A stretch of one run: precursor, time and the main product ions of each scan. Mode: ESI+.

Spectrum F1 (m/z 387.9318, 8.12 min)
303.1681 7
277.1880 5
268.8745 7
260.1618 6
256.1301 4
254.9986 4
253.8456 38
252.8509 4
251.8475 100
249.8495 58
241.1197 5
231.1352 6
229.1190 4
225.8507 4
223.8528 8
221.8542 6
201.1139 4
189.1122 5
152.0869 4
148.0867 14
122.0712 11
121.0632 4

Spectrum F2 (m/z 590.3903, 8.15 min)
590.3931 12
457.4559 6
456.4567 8
403.9211 5
280.8744 7
277.1889 5
270.8710 7
268.8744 16
266.8778 6
253.8454 41
251.8476 100
249.8498 49
241.1188 10
229.1197 7
155.0932 6
153.0770 10
148.0867 12
138.0661 16
137.0818 14
136.0504 11
122.0715 8
120.0560 6

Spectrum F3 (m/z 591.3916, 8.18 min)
591.3949 20
589.3901 11
457.4555 11
456.4561 14
455.4561 8
403.9195 10
322.8846 8
280.8740 8
270.8718 9
268.8744 15
253.8455 49
251.8478 100
249.8499 51
241.1196 10
229.1204 8
215.1025 8
153.0768 12
148.0874 13
138.0664 24
137.0820 11
136.0505 15
122.0716 10

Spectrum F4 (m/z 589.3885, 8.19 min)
589.3892 9
457.4562 9
456.4546 10
455.4548 9
403.9193 6
280.8736 9
270.8724 7
268.8740 13
266.8760 9
256.1310 6
253.8464 47
251.8479 100
249.8498 49
241.1204 10
229.1202 7
153.0767 11
148.0866 13
138.0662 16
137.0822 13
136.0503 12
126.0662 5
122.0719 10

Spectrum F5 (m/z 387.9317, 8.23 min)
303.1674 6
277.1880 5
268.8742 4
260.1625 6
256.1302 4
253.8460 37
252.8501 5
251.8475 100
249.8497 51
241.1193 4
231.1349 5
229.1190 5
225.8509 5
223.8528 11
221.8545 5
201.1132 6
189.1127 7
148.0867 14
136.0864 4
134.0707 4
122.0714 11
121.0633 5

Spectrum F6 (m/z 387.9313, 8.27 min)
303.1673 7
277.1870 5
268.8745 6
260.1619 7
256.1313 5
254.9998 3
253.8457 39
252.8513 5
251.8478 100
250.8527 4
249.8501 54
241.1195 6
231.1351 6
229.1198 5
225.8513 3
223.8526 10
221.8549 5
201.1141 5
189.1116 4
183.1006 4
148.0868 12
122.0713 10

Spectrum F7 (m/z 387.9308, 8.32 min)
303.1679 6
277.1872 5
268.8744 7
260.1622 6
256.1298 4
253.8456 37
252.8499 6
251.8474 100
249.8495 53
241.1188 5
239.1033 4
231.1350 7
229.1195 3
225.8508 4
223.8529 9
221.8550 5
201.1135 5
189.1109 3
148.0866 14
122.0713 11
121.0627 4
110.0716 3

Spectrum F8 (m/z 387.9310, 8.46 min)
332.1347 6
331.1305 22
303.1677 8
277.1885 4
268.8748 5
260.1617 6
256.1304 4
253.8456 42
252.8505 5
251.8477 100
249.8499 54
241.1198 5
231.1352 5
229.1190 5
225.8503 4
223.8529 11
221.8546 5
201.1129 5
189.1111 6
175.0154 24
148.0869 12
122.0710 9

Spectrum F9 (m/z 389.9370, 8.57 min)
303.1671 7
277.1893 5
268.8750 5
260.1621 5
253.8459 45
252.8504 6
251.8478 100
249.8501 46
243.1350 4
241.1199 4
231.1353 5
229.1190 6
225.8508 6
223.8525 14
221.8546 8
201.1130 5
189.1125 6
148.0866 16
137.0820 4
122.0715 14
121.0641 4
96.0553 4

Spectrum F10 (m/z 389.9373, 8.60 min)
389.9378 6
303.1673 8
277.1886 6
270.8724 4
268.8744 7
260.1618 5
253.8452 47
252.8516 6
251.8477 100
249.8497 48
241.1194 5
231.1351 7
229.1198 5
225.8505 5
223.8526 10
221.8550 5
201.1127 4
189.1114 5
183.1013 4
148.0863 14
122.0717 12
110.0716 4

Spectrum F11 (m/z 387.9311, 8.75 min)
303.1667 6
277.1890 4
268.8745 7
266.8770 3
260.1618 5
256.1299 4
253.8462 35
252.8504 5
251.8476 100
249.8494 52
241.1194 6
239.1034 4
231.1352 5
229.1195 5
225.8504 4
223.8522 9
221.8549 5
201.1130 5
148.0866 13
122.0712 10
110.0715 4
96.0560 4

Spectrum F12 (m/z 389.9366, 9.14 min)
389.9393 4
303.1677 6
277.1891 5
268.8747 6
260.1620 6
253.8459 50
252.8502 6
251.8474 100
249.8498 48
243.1354 4
241.1193 5
231.1346 5
229.1200 4
225.8516 6
223.8525 14
221.8547 6
201.1131 7
196.8421 4
189.1121 5
148.0865 14
122.0712 10
96.0563 5

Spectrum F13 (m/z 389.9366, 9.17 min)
389.9401 4
303.1676 7
277.1879 5
268.8740 7
260.1621 5
253.8457 45
252.8518 6
251.8477 100
249.8499 47
243.1355 4
241.1192 5
231.1347 5
229.1192 5
225.8514 7
223.8529 17
221.8549 8
196.8411 5
189.1114 6
148.0868 19
144.9509 4
122.0713 10
96.0559 5

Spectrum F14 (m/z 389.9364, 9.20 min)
389.9388 5
303.1678 6
268.8746 5
260.1633 4
253.8458 44
252.8524 5
251.8476 100
249.8499 44
241.1199 5
231.1345 6
229.1194 6
225.8512 5
223.8526 13
221.8542 8
201.1133 5
196.8414 5
189.1126 7
160.0858 4
148.0866 17
137.0829 4
122.0711 11
96.0559 4

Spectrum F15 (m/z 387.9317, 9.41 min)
303.1676 7
268.8737 7
266.8764 6
253.8453 43
252.8506 6
251.8476 100
249.8498 52
241.1201 5
239.1043 5
231.1357 5
229.1192 6
223.8525 10
221.8551 5
189.1105 5
148.0868 13
134.0704 4
122.0715 12

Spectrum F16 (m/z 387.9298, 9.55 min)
324.0414 6
303.1674 4
277.1871 5
268.8743 6
260.1617 4
256.1311 5
253.8450 41
251.8472 100
249.8492 59
241.1188 6
239.1029 6
229.1191 5
223.8530 9
221.8544 7
201.1132 4
183.1006 5
148.0862 12
134.0700 6
122.0712 9
96.0553 4

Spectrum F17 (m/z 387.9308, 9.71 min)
386.3262 6
277.1894 5
268.8743 7
266.8759 5
260.1618 6
253.8455 39
251.8474 100
249.8495 57
241.1193 6
231.1338 6
229.1187 4
223.8519 11
221.8548 7
215.1044 4
201.1118 5
189.1005 7
148.0865 11
137.0829 4
134.0713 5
122.0712 8

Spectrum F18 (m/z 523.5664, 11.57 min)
469.1181 7
341.3056 6
253.8451 9
251.8473 22
249.8492 11
185.0765 5
184.0729 100

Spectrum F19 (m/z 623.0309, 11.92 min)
623.0330 100
558.0149 28
540.0067 82
477.9893 34
475.9940 25
455.9882 18
415.9723 13
413.9765 17
393.9716 28
351.9592 11
331.9535 17
289.9437 10
251.8475 10
184.0738 10
125.9905 9

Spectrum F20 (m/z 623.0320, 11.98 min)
623.0333 100
558.0179 32
541.0103 10
540.0057 78
477.9893 43
475.9936 27
455.9881 25
415.9713 17
413.9762 26
393.9703 37
373.9626 10
351.9592 16
331.9537 17
290.9267 11
289.9441 12
269.9361 10
251.8469 10
125.9907 12

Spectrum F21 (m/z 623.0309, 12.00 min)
623.0327 100
558.0169 29
541.0110 10
540.0071 86
477.9905 41
475.9954 25
455.9873 23
415.9720 25
413.9762 14
393.9695 34
351.9592 14
331.9550 19
289.9421 13
251.8477 11

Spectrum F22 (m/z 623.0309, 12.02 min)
623.0329 100
558.0188 30
541.0094 10
540.0070 81
477.9891 39
475.9940 20
455.9867 20
415.9722 15
413.9762 18
393.9715 27
353.9544 10
351.9616 12
331.9538 18
289.9429 13
251.8475 10

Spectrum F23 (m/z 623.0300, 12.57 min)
623.0326 100
558.0170 30
541.0096 11
540.0060 84
477.9899 48
475.9935 32
455.9865 25
415.9737 19
413.9771 22
393.9707 41
351.9592 14
331.9536 21
291.9379 11
289.9429 12
184.0724 15
125.9907 12

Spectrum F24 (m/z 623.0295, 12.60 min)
623.0323 100
558.0171 30
541.0077 11
540.0062 81
477.9893 36
475.9944 26
455.9888 22
415.9727 18
413.9755 16
393.9706 31
331.9541 18
251.8471 10
184.0724 19

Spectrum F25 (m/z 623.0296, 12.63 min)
623.0318 100
558.0154 36
540.0056 79
477.9895 42
475.9927 26
457.9833 10
455.9880 25
415.9720 16
413.9761 24
393.9697 39
351.9605 11
331.9533 20
289.9446 13
269.9351 10
184.0725 19

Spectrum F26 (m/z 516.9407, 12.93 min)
516.9419 11
514.9450 4
274.9750 4
272.9780 4
257.9477 5
255.9510 5
251.8473 4
246.9675 16
245.9738 7
244.9703 79
243.9770 8
242.9733 100
208.9939 25
206.9967 51
180.9990 32
180.0058 5
179.0019 60
171.0199 10
146.9754 5
145.0220 7
144.0318 7
143.0251 34

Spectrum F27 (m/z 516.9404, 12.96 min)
516.9423 12
514.9455 5
272.9774 6
257.9483 4
255.9509 5
251.8471 5
246.9677 17
245.9738 7
244.9705 85
243.9771 10
242.9736 100
208.9938 26
207.9999 4
206.9969 52
180.9991 35
180.0050 5
179.0018 67
171.0202 10
146.9755 4
145.0224 9
144.0322 9
143.0252 35

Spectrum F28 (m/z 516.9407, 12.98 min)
516.9417 12
514.9448 5
274.9745 4
272.9775 5
257.9476 4
255.9514 4
251.8473 6
246.9678 12
245.9740 6
244.9706 77
243.9770 9
242.9734 100
208.9939 25
206.9967 49
180.9987 30
180.0048 4
179.0020 59
171.0201 10
146.9756 4
145.0227 8
144.0321 9
143.0254 32

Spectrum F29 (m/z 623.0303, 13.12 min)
623.0337 100
592.2250 15
558.0161 23
540.0065 74
477.9912 37
475.9929 29
455.9863 23
415.9721 14
413.9781 13
393.9699 30
351.9589 10
331.9537 15
184.0731 16

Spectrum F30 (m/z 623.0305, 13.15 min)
623.0320 100
592.2274 13
558.0176 36
540.0058 95
477.9895 39
475.9941 39
455.9869 31
415.9728 16
413.9764 21
393.9701 31
351.9596 17
331.9532 23
289.9431 12
184.0732 14
125.9918 15

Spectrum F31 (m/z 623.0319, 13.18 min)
623.0320 100
592.2275 10
558.0170 22
541.0113 11
540.0066 72
477.9890 38
475.9938 26
455.9860 25
415.9727 12
413.9754 19
393.9703 25
351.9607 10
331.9532 20
289.9437 10
184.0727 14

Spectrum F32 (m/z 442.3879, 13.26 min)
442.3889 100
85.0285 77

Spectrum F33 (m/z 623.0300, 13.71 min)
623.0316 100
558.0163 33
541.0078 14
540.0048 96
477.9900 35
475.9947 32
455.9882 25
415.9716 20
413.9759 28
393.9695 31
351.9598 18
331.9538 19

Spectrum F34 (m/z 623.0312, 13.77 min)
623.0319 100
558.0165 40
540.0058 94
477.9890 45
475.9926 29
455.9873 27
415.9727 23
413.9792 23
393.9701 35
351.9591 19
331.9530 21

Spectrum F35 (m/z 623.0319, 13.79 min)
623.0320 100
558.0158 28
540.0065 77
477.9889 37
475.9943 26
455.9882 16
415.9719 15
413.9758 23
393.9703 34
351.9600 11
331.9543 18
125.9909 12

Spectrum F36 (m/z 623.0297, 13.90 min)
623.0323 100
558.0178 31
540.0066 94
477.9888 40
475.9929 35
455.9883 28
415.9720 17
413.9777 19
393.9693 43
351.9599 15
331.9528 20
289.9432 16

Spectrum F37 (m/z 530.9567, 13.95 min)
530.9579 9
290.9859 6
288.9904 25
286.9932 29
251.8467 8
246.9679 13
245.9734 6
244.9707 82
243.9768 8
242.9732 100
208.9938 23
208.0005 6
206.9970 49
203.9913 13
201.9942 12
180.9989 30
179.0021 54
171.0205 7
146.9759 5
145.0223 6
143.0250 28
86.0058 6

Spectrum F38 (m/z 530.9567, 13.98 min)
530.9579 9
290.9878 6
288.9905 26
286.9935 30
251.8472 6
246.9675 14
245.9734 7
244.9706 72
243.9766 7
242.9735 100
208.9937 22
206.9968 43
203.9918 12
201.9945 15
180.9991 23
179.0018 55
171.0200 10
145.0223 8
144.0322 8
143.0252 25
86.0051 5

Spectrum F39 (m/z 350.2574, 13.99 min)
350.2572 98
331.2833 31
314.2758 21
313.2733 100
239.2366 80
173.9355 17
95.0850 26

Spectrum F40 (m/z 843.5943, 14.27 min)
435.2987 4
434.2959 25
433.2923 100
184.0730 17

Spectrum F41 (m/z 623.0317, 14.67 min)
623.0311 100
558.0154 33
540.0057 85
477.9891 38
475.9930 24
455.9884 22
415.9730 19
413.9773 18
393.9701 31
351.9592 15
331.9526 18

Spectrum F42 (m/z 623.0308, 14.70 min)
623.0331 100
558.0166 27
540.0065 72
477.9898 35
475.9936 25
455.9871 26
415.9729 18
413.9757 24
393.9713 33
331.9543 17

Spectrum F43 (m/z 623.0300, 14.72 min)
623.0330 100
558.0172 35
540.0053 83
477.9890 40
475.9926 35
455.9879 24
415.9732 23
413.9756 20
393.9710 32
351.9600 16
331.9531 27
290.9250 14

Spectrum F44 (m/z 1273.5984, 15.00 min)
1273.6049 11
639.3121 7
638.3095 34
637.3060 100
582.2465 12
581.2431 37

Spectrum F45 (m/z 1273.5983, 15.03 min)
1273.6022 11
639.3112 7
638.3085 36
637.3052 100
582.2458 4
581.2425 12

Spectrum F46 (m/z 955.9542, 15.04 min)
639.3122 9
638.3084 35
637.3056 100
582.2463 9
581.2430 25
525.1808 2

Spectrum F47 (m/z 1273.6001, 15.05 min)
1273.6047 8
639.3116 7
638.3092 35
637.3054 100
583.2497 2
582.2465 12
581.2430 38

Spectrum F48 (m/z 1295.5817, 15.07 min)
1295.5830 10
661.2951 6
660.2915 34
659.2875 100
654.3322 7
639.3120 6
638.3087 22
637.3045 39
204.0859 5

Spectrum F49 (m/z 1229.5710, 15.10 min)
595.2847 7
594.2795 42
593.2757 100
591.2596 15
590.4177 5
589.2458 7
204.0867 15

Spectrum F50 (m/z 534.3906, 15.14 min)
534.3913 100
517.2496 5
516.3800 6
516.2470 24
515.2441 75
506.2644 3
505.2574 8
501.2252 7
500.2209 13
487.2475 4
486.2059 3
471.2542 4
380.3889 14
363.3809 12
362.3781 45
173.0192 3
155.0099 8
98.9839 4
95.0854 3

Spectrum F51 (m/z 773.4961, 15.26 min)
773.5002 7
639.4023 4
579.3847 5
244.1901 3
185.0755 3
184.0728 100
179.1043 3
173.1314 4
157.1013 3
149.0952 15
145.1002 3
135.0807 4
124.9989 3
121.1016 3
110.1037 4
109.1011 29
105.0699 3

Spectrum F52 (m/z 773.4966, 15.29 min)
773.5013 4
184.0728 100
149.0953 10
127.1111 4
109.1011 28

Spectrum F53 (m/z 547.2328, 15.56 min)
547.2338 25
532.4128 14
530.3965 12
507.3788 21
505.2587 10
503.2456 21
477.2658 25
475.2497 13
395.4054 10
394.4047 22
377.3952 25
376.3931 100
370.2998 22
173.0207 14
155.0102 23
98.9841 29

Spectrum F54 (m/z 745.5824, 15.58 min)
743.5757 7
742.5739 10
568.4307 8
567.9285 22
567.4288 37
566.9313 37
566.4296 57
507.2852 8
489.2694 7
433.2446 8
415.2343 7
387.7759 7
387.2759 18
384.3067 18
383.3031 65
382.3010 86
381.2980 51
359.3149 11
341.3052 25
267.2688 20
254.1446 8
184.0728 100

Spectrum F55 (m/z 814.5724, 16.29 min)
814.5729 16
812.6168 4
185.0758 5
184.0728 100
146.9813 12
86.0968 4

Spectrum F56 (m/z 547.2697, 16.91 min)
547.2696 55
396.4195 14
379.4116 6
378.4088 100
198.0515 7
155.0099 10
98.9843 11

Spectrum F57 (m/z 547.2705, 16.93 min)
547.2706 40
532.4136 6
396.4209 14
379.4126 6
378.4093 100
155.0107 12
98.9839 7

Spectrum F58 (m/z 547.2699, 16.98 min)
547.2699 31
396.4209 16
379.4129 7
378.4091 100
155.0102 14
98.9841 10

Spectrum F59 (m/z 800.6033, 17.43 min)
800.6034 27
798.6072 2
797.6141 3
796.6111 3
186.0764 3
185.0761 8
184.0728 100
168.0770 3
132.1013 9
124.9993 4
104.1068 25
86.0964 4

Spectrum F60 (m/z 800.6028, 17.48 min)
800.6034 47
798.5997 2
797.6163 3
796.6100 4
186.0763 3
185.0761 7
184.0729 100
178.1075 2
168.0781 5
132.1013 14
125.0002 3
105.1100 2
104.1066 41
86.0966 4

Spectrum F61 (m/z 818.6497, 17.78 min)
818.6503 14
816.6042 4
815.6220 4
814.6194 2
799.6012 2
798.5997 4
196.0728 3
185.0762 6
184.0729 100
146.9815 5
132.1015 5
124.9998 3
104.1069 18
86.0962 2

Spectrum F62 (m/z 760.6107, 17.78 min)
760.6124 14
757.5924 3
185.0760 5
184.0727 100
168.0774 3
124.9995 4
104.1070 10
86.0960 3

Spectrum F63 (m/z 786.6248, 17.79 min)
786.6223 17
784.5970 4
783.6060 3
185.0757 5
184.0727 100
146.9809 3
132.1013 5
124.9995 4
104.1067 22
86.0966 3

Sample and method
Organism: Agelas (sponge)
Setting: Solomon Islands
Extract: dichloromethane-methanol (1:1)
Material: frozen sponge tissue
Method: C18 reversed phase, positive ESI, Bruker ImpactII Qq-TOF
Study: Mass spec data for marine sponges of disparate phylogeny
